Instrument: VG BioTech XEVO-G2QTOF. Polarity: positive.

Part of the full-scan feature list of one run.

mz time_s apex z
161.972 840 1.9e2 -
241.885 840 1.5e2 -
161.965 840 1.6e2 -
96.961 840 1.2e2 -
169.974 840 1.2e2 -
184.984 840 3.0e2 -
116.946 840 1.6e2 -
163.963 840 1.2e2 -
146.937 841 4.1e2 -
145.958 841 1.1e2 -
182.961 841 2.2e2 -
145.954 841 1.8e2 -
180.989 841 1.1e2 -
107.950 841 2.9e2 -
187.961 841 1.7e2 -
154.972 841 1.0e2 -
156.965 842 1.6e2 -
147.929 842 1.0e2 -
172.980 843 1.1e2 -
171.991 843 1.1e2 -
263.866 844 1.5e2 -
235.876 844 1.1e2 -
246.855 844 1.1e2 -
146.940 844 3.2e2 -
154.963 844 1.2e2 -
147.935 844 1.1e2 -
136.956 846 2.3e2 -
187.958 846 1.6e2 -
131.929 846 1.5e2 -
154.987 846 1.2e2 -
136.947 846 1.6e2 -
131.974 846 1.3e2 -
171.143 846 1.1e2 -
139.970 846 1.1e2 -
199.988 846 1.0e2 -
140.995 847 1.6e2 -
156.967 847 2.0e2 -
142.964 848 3.4e2 -
154.991 848 1.6e2 -
171.988 848 1.2e2 -
147.931 848 1.1e2 -
258.886 848 2.2e2 -
187.964 849 2.1e2 -
97.970 849 2.0e2 -
161.966 849 1.6e2 -
156.963 849 1.5e2 -
97.966 849 2.1e2 -
241.884 849 1.6e2 -
154.970 849 1.4e2 -
171.993 849 1.7e2 -
131.972 849 1.4e2 -
133.948 850 1.2e2 -
235.869 850 1.1e2 -
96.961 850 1.8e2 -
136.952 850 2.8e2 -
164.949 850 2.3e2 -
241.881 851 1.2e2 -
145.953 851 2.4e2 -
223.064 852 1.0e2 -
145.924 852 1.4e2 -
169.976 852 1.4e2 -
97.966 853 2.4e2 -
182.966 853 2.3e2 1
145.957 853 1.4e2 -
100.933 853 1.0e2 -
164.953 853 1.9e2 -
180.988 853 1.2e2 -
145.929 854 3.4e2 -
143.956 854 2.8e2 -
139.967 854 2.0e2 -
143.964 854 1.3e2 -
145.953 855 1.3e2 -
96.958 855 1.2e2 -
182.961 855 2.4e2 -
164.948 855 1.5e2 -
156.967 856 1.9e2 -
241.886 856 1.4e2 -
131.967 856 1.0e2 -
258.879 857 1.3e2 -
89.938 858 1.0e2 -
142.961 858 2.9e2 -
187.964 858 1.5e2 -
171.988 858 1.4e2 -
186.980 858 1.8e2 -
117.935 859 3.5e2 -
145.930 859 2.9e2 -
161.972 859 1.1e2 -
153.124 859 1.6e2 -
146.932 859 1.5e2 -
146.942 860 1.9e2 -
97.968 860 2.3e2 -
153.957 860 1.6e2 -
180.989 860 1.3e2 -
161.966 860 1.2e2 -
130.008 860 1.1e2 -
89.505 860 1.1e2 -
96.961 861 1.4e2 -
199.992 861 1.0e2 -
107.954 862 1.2e2 -
136.954 863 1.6e2 -
